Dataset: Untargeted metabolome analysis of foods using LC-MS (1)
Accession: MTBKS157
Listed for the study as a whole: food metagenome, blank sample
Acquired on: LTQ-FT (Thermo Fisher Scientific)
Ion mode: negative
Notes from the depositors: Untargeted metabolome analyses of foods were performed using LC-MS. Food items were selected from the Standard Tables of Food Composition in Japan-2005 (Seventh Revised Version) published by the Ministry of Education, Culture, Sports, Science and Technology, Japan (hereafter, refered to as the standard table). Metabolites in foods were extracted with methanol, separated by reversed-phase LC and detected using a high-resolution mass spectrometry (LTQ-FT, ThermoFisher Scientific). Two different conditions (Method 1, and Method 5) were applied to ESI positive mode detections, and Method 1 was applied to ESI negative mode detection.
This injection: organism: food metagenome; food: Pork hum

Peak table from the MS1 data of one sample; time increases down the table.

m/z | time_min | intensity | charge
1413.612 | 56.14 | 1.5e4 | 1
631.973 | 56.14 | 1.3e4 | 1
1229.598 | 56.22 | 3.2e4 | 1
1181.555 | 56.26 | 1.6e4 | 1
823.338 | 56.34 | 2.0e4 | 2
987.482 | 56.34 | 1.9e4 | 1
1429.608 | 56.37 | 5.6e4 | 1
963.473 | 56.37 | 4.4e4 | 1
1394.064 | 56.37 | 3.1e4 | 2
737.300 | 56.37 | 2.5e4 | 2
1416.637 | 56.37 | 2.0e4 | 2
1120.625 | 56.37 | 1.9e4 | -
1122.374 | 56.37 | 1.3e4 | -
1397.644 | 56.37 | 1.3e4 | -
1385.636 | 56.37 | 1.2e4 | 2
1312.605 | 56.41 | 3.4e4 | 2
962.256 | 56.41 | 3.1e4 | -
964.837 | 56.41 | 3.0e4 | -
562.956 | 56.41 | 2.7e4 | -
959.688 | 56.41 | 2.3e4 | -
747.094 | 56.41 | 2.2e4 | -
1379.127 | 56.41 | 2.1e4 | 1
561.199 | 56.41 | 2.1e4 | -
673.226 | 56.41 | 2.0e4 | -
563.839 | 56.41 | 2.0e4 | -
612.651 | 56.41 | 2.0e4 | -
675.756 | 56.41 | 1.8e4 | -
1124.129 | 56.41 | 1.7e4 | -
560.325 | 56.41 | 1.6e4 | -
941.012 | 56.41 | 1.6e4 | 2
1127.654 | 56.41 | 1.4e4 | -
1297.602 | 56.41 | 1.4e4 | 2
560.762 | 56.41 | 1.3e4 | -
520.718 | 56.41 | 1.3e4 | -
1365.626 | 56.41 | 1.2e4 | 1
1141.480 | 56.45 | 5.7e4 | 1
696.310 | 56.45 | 5.0e4 | -
1201.567 | 56.45 | 4.9e4 | 1
957.508 | 56.45 | 4.5e4 | -
1249.567 | 56.45 | 2.2e4 | 2
967.433 | 56.45 | 2.1e4 | -
1439.533 | 56.45 | 1.6e4 | -
714.299 | 56.45 | 1.4e4 | -
764.324 | 56.45 | 1.3e4 | -
1175.569 | 56.49 | 2.9e4 | 2
1414.637 | 56.49 | 2.2e4 | 2
1481.647 | 56.52 | 5.2e4 | 1
993.484 | 56.52 | 4.5e4 | 1
740.317 | 56.57 | 3.8e4 | 2
958.511 | 56.57 | 2.5e4 | 1
763.320 | 56.57 | 2.3e4 | 2
1015.512 | 56.61 | 2.4e4 | 1
1017.491 | 56.65 | 6.4e4 | 1
971.488 | 56.65 | 2.5e4 | 1
517.221 | 56.65 | 1.9e4 | -
1119.560 | 56.65 | 1.6e4 | 1
1051.487 | 56.65 | 1.5e4 | 1
1043.505 | 56.65 | 1.4e4 | 1
943.492 | 56.65 | 1.3e4 | 1
897.486 | 56.69 | 3.1e4 | 1
1347.624 | 56.78 | 3.9e4 | 1
955.491 | 56.90 | 3.1e4 | 1
991.469 | 56.90 | 2.9e4 | 1
1471.617 | 56.90 | 1.6e4 | -
502.215 | 57.02 | 4.0e4 | 2
1201.567 | 57.10 | 5.9e4 | 1
857.454 | 57.10 | 4.9e4 | 1
1413.611 | 57.14 | 2.5e4 | 1
1094.542 | 57.14 | 2.5e4 | 2
688.312 | 57.14 | 1.7e4 | 2
734.317 | 57.18 | 7.5e4 | 2
1377.633 | 57.18 | 5.2e4 | 1
1378.134 | 57.18 | 3.5e4 | 2
1406.637 | 57.18 | 2.6e4 | 2
704.307 | 57.27 | 1.8e4 | 2
1435.574 | 57.30 | 5.8e4 | 1
1471.618 | 57.30 | 2.0e4 | 1
925.481 | 57.34 | 6.2e4 | 1
1436.144 | 57.34 | 2.4e4 | 1
1363.618 | 57.38 | 4.4e4 | 1
1035.447 | 57.38 | 3.4e4 | 1
961.457 | 57.38 | 1.7e4 | 1
1347.624 | 57.42 | 6.0e4 | 1
491.286 | 57.42 | 2.0e4 | 1
1289.620 | 57.46 | 1.8e4 | 1
1229.598 | 57.50 | 5.1e4 | 1
1103.485 | 57.50 | 3.3e4 | 1
1139.463 | 57.50 | 1.7e4 | 1
1275.604 | 57.50 | 1.3e4 | 1
1149.491 | 57.54 | 7.8e4 | 1
927.497 | 57.58 | 5.0e4 | 1
391.189 | 57.58 | 3.8e4 | 1
963.475 | 57.58 | 1.3e4 | 1
347.244 | 57.63 | 2.9e4 | 1
439.247 | 57.63 | 2.5e4 | 1
1009.476 | 57.63 | 2.1e4 | 1
989.532 | 57.67 | 2.4e4 | 1
1073.517 | 57.74 | 3.6e4 | 1
403.270 | 57.74 | 2.0e4 | -
1127.541 | 57.74 | 1.8e4 | 1
536.255 | 57.74 | 1.2e4 | -
1405.634 | 57.78 | 2.2e4 | 1
1001.454 | 57.82 | 3.1e4 | -
1333.610 | 57.86 | 4.7e4 | 2
1465.654 | 57.86 | 2.7e4 | 1
1018.485 | 57.86 | 2.6e4 | -
1359.772 | 57.86 | 2.6e4 | 1
1436.145 | 57.86 | 2.4e4 | 1
451.237 | 57.86 | 1.8e4 | 1
987.481 | 57.86 | 1.3e4 | 1
1481.649 | 57.89 | 3.2e4 | 1
1435.567 | 57.89 | 2.4e4 | 1
1023.476 | 57.89 | 1.6e4 | 1
1045.521 | 57.89 | 1.3e4 | 1
1471.619 | 57.89 | 1.3e4 | -
1195.567 | 57.93 | 3.1e4 | 2
1218.570 | 57.93 | 1.9e4 | 2
971.488 | 58.01 | 6.4e4 | 1
781.437 | 58.01 | 6.3e4 | 1
827.444 | 58.01 | 1.5e4 | 1
1015.473 | 58.05 | 3.5e4 | 1
1405.631 | 58.09 | 1.5e4 | -
925.482 | 58.09 | 1.5e4 | 1
1232.079 | 58.17 | 2.1e4 | 1
869.454 | 58.29 | 4.0e4 | 1
1419.647 | 58.29 | 3.5e4 | 1
915.460 | 58.29 | 1.6e4 | 1
1290.101 | 58.29 | 1.4e4 | 1
568.362 | 58.33 | 3.0e4 | -
409.190 | 58.33 | 2.3e4 | -
1031.505 | 58.33 | 1.2e4 | 1
696.309 | 58.37 | 2.8e4 | 2
957.508 | 58.37 | 2.5e4 | 1
719.312 | 58.37 | 1.5e4 | 2
993.484 | 58.41 | 1.9e4 | 1
1347.625 | 58.41 | 1.8e4 | 1
1393.630 | 58.46 | 4.5e4 | 1
561.246 | 58.46 | 4.1e4 | 2
391.189 | 58.46 | 1.3e4 | 1
1027.512 | 58.58 | 3.0e4 | 1
857.454 | 58.62 | 1.8e4 | 1
811.448 | 58.66 | 2.2e4 | 1
683.437 | 58.66 | 1.5e4 | 1
1057.525 | 58.73 | 7.4e4 | 1
1093.500 | 58.73 | 3.4e4 | 1
1130.045 | 58.73 | 2.1e4 | 2
1405.631 | 58.77 | 2.8e4 | 1
1058.026 | 58.77 | 1.8e4 | 1
1465.650 | 58.89 | 3.7e4 | 1
629.294 | 58.89 | 1.5e4 | 1
1419.646 | 58.89 | 1.3e4 | 1
697.416 | 58.93 | 5.8e4 | 1
1435.639 | 58.93 | 2.4e4 | 1
987.482 | 58.93 | 1.9e4 | 1
1289.582 | 58.93 | 1.7e4 | 1
1005.437 | 58.93 | 1.6e4 | 1
1363.618 | 59.01 | 1.3e4 | -
1409.625 | 59.05 | 2.9e4 | 1
1129.545 | 59.08 | 4.6e4 | -
598.336 | 59.12 | 1.8e4 | 1
1216.574 | 59.16 | 2.6e4 | 2
941.477 | 59.16 | 1.9e4 | 1
638.287 | 59.19 | 3.8e4 | -
1267.554 | 59.23 | 4.1e4 | 1
1433.625 | 59.23 | 1.9e4 | 1
409.190 | 59.28 | 3.3e4 | -
1332.602 | 59.28 | 2.4e4 | 2
961.458 | 59.36 | 7.6e4 | 1
1479.632 | 59.36 | 2.3e4 | 1
1389.637 | 59.39 | 2.6e4 | 1
447.206 | 59.39 | 2.5e4 | 1
1253.706 | 59.39 | 1.3e4 | 1
1003.512 | 59.39 | 1.2e4 | -
999.480 | 59.42 | 2.5e4 | 1
1041.491 | 59.42 | 1.3e4 | 1
1072.534 | 59.59 | 5.7e4 | 1
1377.635 | 59.59 | 1.9e4 | 1
1007.460 | 59.63 | 2.6e4 | 1
449.221 | 59.71 | 2.9e4 | -
974.506 | 59.75 | 3.2e4 | 1
927.496 | 59.75 | 1.9e4 | 1
1203.564 | 59.75 | 1.3e4 | 2
1471.616 | 59.78 | 5.3e4 | 1
1458.640 | 59.78 | 2.3e4 | 2
985.463 | 59.78 | 1.2e4 | 1
740.316 | 59.82 | 2.3e4 | -
690.527 | 59.82 | 1.3e4 | -
1182.070 | 59.82 | 1.2e4 | -
1120.625 | 59.85 | 3.4e4 | -
1124.129 | 59.85 | 2.8e4 | -
1127.654 | 59.85 | 2.6e4 | -
1122.374 | 59.85 | 2.5e4 | -
1125.888 | 59.85 | 2.1e4 | -
1129.425 | 59.85 | 1.2e4 | -
843.105 | 59.89 | 5.2e4 | -
561.199 | 59.89 | 3.9e4 | -
612.650 | 59.89 | 3.8e4 | -
519.215 | 59.89 | 2.7e4 | 2
846.081 | 59.89 | 2.4e4 | 1
483.076 | 59.89 | 2.0e4 | -
841.133 | 59.89 | 1.7e4 | -
520.342 | 59.89 | 1.6e4 | -
481.781 | 59.89 | 1.5e4 | -
518.840 | 59.89 | 1.4e4 | 2
845.086 | 59.89 | 1.4e4 | -
957.132 | 59.89 | 1.3e4 | -
518.716 | 59.89 | 1.3e4 | -
616.855 | 59.89 | 1.3e4 | -
840.151 | 59.89 | 1.3e4 | -
519.966 | 59.89 | 1.2e4 | -
424.947 | 59.89 | 1.2e4 | -
611.609 | 59.89 | 1.2e4 | -
964.837 | 59.92 | 5.9e4 | -
962.255 | 59.92 | 5.8e4 | -
562.956 | 59.92 | 4.9e4 | -
517.720 | 59.92 | 4.7e4 | -
614.745 | 59.92 | 4.6e4 | -
673.226 | 59.92 | 3.9e4 | -
747.094 | 59.92 | 3.7e4 | -
967.433 | 59.92 | 3.7e4 | -
560.324 | 59.92 | 3.2e4 | -
675.756 | 59.92 | 3.1e4 | -
677.028 | 59.92 | 3.0e4 | -
520.719 | 59.92 | 2.3e4 | -
560.761 | 59.92 | 2.1e4 | -
480.493 | 59.92 | 2.1e4 | -
966.133 | 59.92 | 2.1e4 | -
1348.940 | 59.92 | 2.1e4 | -
610.570 | 59.92 | 2.0e4 | -
1343.901 | 59.92 | 2.0e4 | -
839.170 | 59.92 | 2.0e4 | -
615.798 | 59.92 | 2.0e4 | -
674.488 | 59.92 | 1.9e4 | -
539.602 | 59.92 | 1.9e4 | -
482.104 | 59.92 | 1.7e4 | -
516.975 | 59.92 | 1.4e4 | 2
750.211 | 59.96 | 4.7e4 | -
959.687 | 59.96 | 4.5e4 | -
563.839 | 59.96 | 3.6e4 | -
748.649 | 59.96 | 3.5e4 | -
562.076 | 59.96 | 2.9e4 | -
1354.021 | 59.96 | 2.2e4 | -
561.637 | 59.96 | 2.0e4 | -
690.546 | 59.96 | 1.9e4 | -
671.968 | 59.96 | 1.8e4 | -
690.557 | 59.96 | 1.8e4 | -
481.136 | 59.96 | 1.7e4 | -
520.467 | 59.96 | 1.6e4 | 2
750.995 | 59.96 | 1.6e4 | -
751.780 | 59.96 | 1.6e4 | -
517.968 | 59.96 | 1.6e4 | -
518.093 | 59.96 | 1.6e4 | 2
450.508 | 59.96 | 1.6e4 | -
517.347 | 59.96 | 1.5e4 | -
960.969 | 59.96 | 1.4e4 | -
1381.077 | 59.96 | 1.3e4 | -
613.696 | 59.96 | 1.3e4 | -
518.342 | 59.96 | 1.3e4 | -
519.590 | 59.96 | 1.3e4 | -
745.545 | 59.96 | 1.2e4 | -
613.824 | 60.00 | 1.6e4 | -
479.852 | 60.00 | 1.3e4 | -
985.500 | 60.00 | 1.3e4 | 1
1422.138 | 60.04 | 2.0e4 | -
1420.631 | 60.04 | 1.8e4 | 2
1405.627 | 60.04 | 1.8e4 | 1
1233.080 | 60.04 | 1.7e4 | -
925.480 | 60.04 | 1.4e4 | -
1231.575 | 60.08 | 3.0e4 | 2
582.251 | 60.13 | 2.4e4 | 2
1122.536 | 60.13 | 2.0e4 | 2
973.501 | 60.16 | 4.6e4 | 1
927.496 | 60.16 | 2.0e4 | 1
1202.067 | 60.16 | 1.3e4 | -
513.252 | 60.20 | 3.5e4 | 2
1232.578 | 60.20 | 2.6e4 | 1
855.438 | 60.20 | 2.3e4 | 1
809.432 | 60.24 | 6.8e4 | 1
1027.512 | 60.24 | 4.5e4 | 1
1354.609 | 60.24 | 2.3e4 | 2
1243.577 | 60.24 | 1.9e4 | 1
1238.078 | 60.24 | 1.2e4 | 1
1099.533 | 60.32 | 2.1e4 | 1
1063.489 | 60.32 | 1.6e4 | 1
1389.632 | 60.44 | 7.3e4 | 1
1455.621 | 60.44 | 2.0e4 | 1
1404.635 | 60.44 | 1.8e4 | 2
596.320 | 60.44 | 1.4e4 | -
1425.610 | 60.44 | 1.4e4 | 1
1273.534 | 60.44 | 1.3e4 | 1
1015.475 | 60.52 | 2.4e4 | 1
725.447 | 60.64 | 1.2e4 | 1
1455.620 | 60.68 | 2.9e4 | 1
1442.646 | 60.68 | 1.2e4 | 2
1405.627 | 60.71 | 5.3e4 | 1
971.485 | 60.71 | 2.5e4 | 1
1017.490 | 60.71 | 2.5e4 | 1
811.446 | 60.74 | 5.6e4 | 1
1412.634 | 60.74 | 2.2e4 | 2
1115.545 | 60.74 | 2.1e4 | 2
857.452 | 60.74 | 1.7e4 | 1
1127.527 | 60.94 | 4.7e4 | 1
911.464 | 60.94 | 1.9e4 | 1
1250.583 | 60.94 | 1.2e4 | 2
1119.559 | 60.99 | 2.7e4 | 1
1243.576 | 61.03 | 4.6e4 | 1
765.442 | 61.03 | 2.2e4 | 1
1289.582 | 61.07 | 2.5e4 | 1
1042.523 | 61.07 | 2.1e4 | 1
1309.559 | 61.23 | 1.3e4 | 1
779.421 | 61.27 | 2.7e4 | 1
1043.507 | 61.31 | 6.5e4 | 1
1079.484 | 61.31 | 1.7e4 | 1
1017.492 | 61.35 | 2.2e4 | 1
925.481 | 61.35 | 1.5e4 | 1
1243.576 | 61.39 | 5.7e4 | 1
971.486 | 61.39 | 4.0e4 | 1
1419.645 | 61.39 | 1.6e4 | 1
825.427 | 61.39 | 1.4e4 | 1
345.228 | 61.47 | 2.0e4 | 1
329.226 | 61.47 | 1.6e4 | 1
329.237 | 61.54 | 2.8e4 | -
329.239 | 61.54 | 1.2e4 | -
681.456 | 61.58 | 5.3e4 | 1
329.228 | 61.58 | 2.7e4 | 1
365.210 | 61.58 | 1.5e4 | 1
1037.463 | 61.58 | 1.5e4 | 1
1027.661 | 61.62 | 2.4e4 | 1
1043.634 | 61.62 | 1.3e4 | 1
211.134 | 61.65 | 1.2e4 | -
713.393 | 61.65 | 1.2e4 | 1
957.520 | 61.73 | 1.5e4 | -
1285.734 | 61.77 | 7.7e4 | 1
955.491 | 61.77 | 5.4e4 | 1
991.468 | 61.77 | 2.6e4 | 1
1119.560 | 61.77 | 2.4e4 | 1
1129.544 | 61.84 | 1.8e4 | 1
1273.588 | 61.88 | 1.2e4 | -
384.239 | 62.00 | 1.8e4 | 1
1390.134 | 62.07 | 7.0e4 | 2
1425.611 | 62.07 | 4.1e4 | 1
1449.656 | 62.07 | 1.3e4 | 1
1435.563 | 62.11 | 2.0e4 | 1
1193.569 | 62.11 | 1.7e4 | 2
1097.517 | 62.14 | 2.3e4 | 1
1208.573 | 62.18 | 2.8e4 | 2
926.562 | 62.18 | 1.3e4 | -
997.502 | 62.22 | 4.6e4 | 1
1085.553 | 62.22 | 2.3e4 | 1
1033.479 | 62.22 | 1.4e4 | 1
1201.566 | 62.29 | 3.4e4 | 1
1117.577 | 62.37 | 1.9e4 | 1
1114.534 | 62.37 | 1.2e4 | 2
1357.755 | 62.41 | 5.5e4 | 1
1271.573 | 62.41 | 2.2e4 | 1
1075.484 | 62.45 | 1.4e4 | -
1090.506 | 62.49 | 2.4e4 | 1
1095.497 | 62.49 | 1.3e4 | 1
1117.544 | 62.49 | 1.3e4 | 1
923.465 | 62.53 | 1.6e4 | 1
1000.002 | 62.57 | 2.0e4 | 1
1007.463 | 62.61 | 1.3e4 | 1
971.488 | 62.64 | 5.0e4 | 1
1145.538 | 62.64 | 4.8e4 | 1
269.045 | 62.64 | 3.6e4 | -
1135.542 | 62.64 | 1.7e4 | 2
649.395 | 62.64 | 1.5e4 | -
327.218 | 62.74 | 5.4e4 | 1
1001.498 | 62.74 | 3.8e4 | 1
1279.551 | 62.74 | 1.7e4 | 1
1287.565 | 62.81 | 4.4e4 | 1
1244.078 | 62.81 | 2.0e4 | 1
539.098 | 62.90 | 3.2e4 | 1
955.491 | 62.90 | 2.0e4 | 1
305.022 | 62.90 | 1.2e4 | -
1099.533 | 62.93 | 1.3e4 | 1
345.228 | 62.96 | 2.7e4 | 1
663.963 | 62.96 | 2.0e4 | 1
1359.585 | 62.96 | 1.3e4 | 1
771.314 | 63.03 | 1.8e4 | 2
1408.613 | 63.07 | 3.6e4 | 2
794.318 | 63.07 | 1.4e4 | 2
1309.563 | 63.11 | 6.0e4 | -
962.256 | 63.11 | 3.0e4 | -
1311.565 | 63.11 | 2.6e4 | -
959.688 | 63.11 | 2.2e4 | -
967.432 | 63.11 | 1.9e4 | -
748.650 | 63.11 | 1.9e4 | -
1291.576 | 63.11 | 1.2e4 | 2
1274.034 | 63.15 | 3.4e4 | 2
843.105 | 63.15 | 3.2e4 | -
562.956 | 63.15 | 3.0e4 | -
953.475 | 63.15 | 2.8e4 | 1
750.211 | 63.15 | 2.7e4 | -
517.720 | 63.15 | 2.6e4 | -
614.745 | 63.15 | 2.6e4 | -
747.094 | 63.15 | 2.2e4 | -
561.199 | 63.15 | 2.2e4 | -
563.838 | 63.15 | 2.1e4 | -
612.651 | 63.15 | 2.1e4 | -
